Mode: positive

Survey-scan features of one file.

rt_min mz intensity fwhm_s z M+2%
11.80 159.968 6.1e0 5 - -
11.82 244.883 8.1e0 11 - -
11.82 106.908 3.0e0 13 - -
11.84 181.921 1.2e1 6 - -
11.84 153.129 1.1e1 8 - -
11.84 660.482 9.1e0 7 - -
11.87 142.991 1.9e1 12 - -
11.87 135.966 1.4e1 10 - -
11.87 161.976 9.3e0 7 - -
11.87 284.904 6.1e0 10 - -
11.89 291.886 1.4e1 12 - -
11.89 149.936 1.1e1 15 - -
11.89 313.900 1.0e1 19 - -
11.90 112.516 9.1e0 12 - -
11.92 186.981 2.4e1 6 - -
11.92 114.962 1.4e1 19 - -
11.92 293.888 1.0e1 7 - -
11.92 158.003 8.1e0 6 - -
11.92 282.225 5.1e0 14 - -
11.94 112.961 1.2e1 5 - -
11.94 181.927 1.1e1 13 - -
11.94 103.964 7.0e0 9 - -
11.94 106.908 3.0e0 13 - -
11.96 528.413 2.7e1 4 - -
11.96 267.893 1.0e1 11 - -
11.96 108.909 5.1e0 6 - -
11.97 572.438 1.9e1 15 - -
11.97 396.333 1.8e1 10 - -
11.97 187.929 1.6e1 8 - -
11.97 295.886 1.2e1 16 - -
11.97 223.987 9.1e0 13 - -
11.97 244.887 7.1e0 10 - -
11.97 171.150 6.1e0 9 - -
11.99 484.383 2.8e1 11 - -
11.99 154.971 1.7e1 10 - -
11.99 184.922 1.6e1 8 - -
11.99 140.950 1.5e1 14 - -
11.99 335.281 1.4e1 7 - -
11.99 161.968 5.8e0 6 - -
12.01 410.348 1.0e1 10 - -
12.01 126.968 5.5e0 9 - -
12.02 158.963 2.7e1 36 - -
12.02 100.958 1.6e1 10 - -
12.04 142.966 6.1e0 10 - -
12.06 153.130 8.8e0 16 - -
12.07 116.971 1.3e1 11 - -
12.07 102.009 6.1e0 7 - -
12.07 296.886 5.1e0 12 - -
12.09 250.859 1.2e1 6 - -
12.09 174.957 8.1e0 20 - -
12.09 211.429 5.1e0 13 - -
12.11 252.859 1.5e1 10 - -
12.11 153.962 1.2e1 10 - -
12.11 130.968 6.1e0 4 - -
12.13 101.073 2.4e1 16 - -
12.13 142.987 1.8e1 11 - -
12.13 295.893 6.1e0 5 - -
12.14 109.971 9.1e0 7 - -
12.16 181.928 9.1e0 9 - -
12.18 154.968 1.6e1 23 - -
12.19 135.971 2.1e1 8 - -
12.19 112.961 1.1e1 13 - -
12.19 124.961 8.9e0 16 - -
12.19 103.961 8.1e0 10 - -
12.19 254.855 6.1e0 6 - -
12.21 187.923 1.7e1 7 - -
12.21 125.964 9.4e0 13 - -
12.21 100.415 8.7e0 7 - -
12.21 133.926 4.1e0 10 - -
12.23 108.961 6.1e0 18 - -
12.26 118.963 1.0e1 15 - -
12.26 100.341 5.1e0 7 - -
12.28 102.508 1.6e1 30 - -
12.28 128.955 7.1e0 10 - -
12.28 454.385 6.1e0 6 - -
12.28 100.245 5.1e0 11 - -
12.28 144.957 4.3e0 9 - -
12.30 358.369 9.1e0 8 - -
12.30 284.905 9.1e0 9 - -
12.30 313.903 8.1e0 7 - -
12.30 161.974 5.1e0 14 - -
12.31 335.271 6.3e0 7 - -
12.31 102.965 6.1e0 7 - -
12.35 142.991 2.4e1 17 - -
12.35 101.073 1.6e1 10 - -
12.35 109.967 8.1e0 7 - -
12.36 114.959 1.2e1 10 - -
12.36 396.335 8.1e0 5 - -
12.38 114.954 1.2e1 11 - -
12.38 113.016 9.1e0 8 - -
12.40 137.966 1.9e1 32 - -
12.41 100.960 1.7e1 9 - -
12.41 103.963 1.0e1 6 - -
12.41 111.968 9.1e0 7 - -
12.43 189.924 7.1e0 12 - -
12.43 242.883 5.1e0 9 - -
12.43 100.438 3.2e0 9 - -
12.45 156.986 1.0e1 24 - -
12.45 600.461 3.0e0 8 - -
12.47 241.884 1.3e1 9 - -
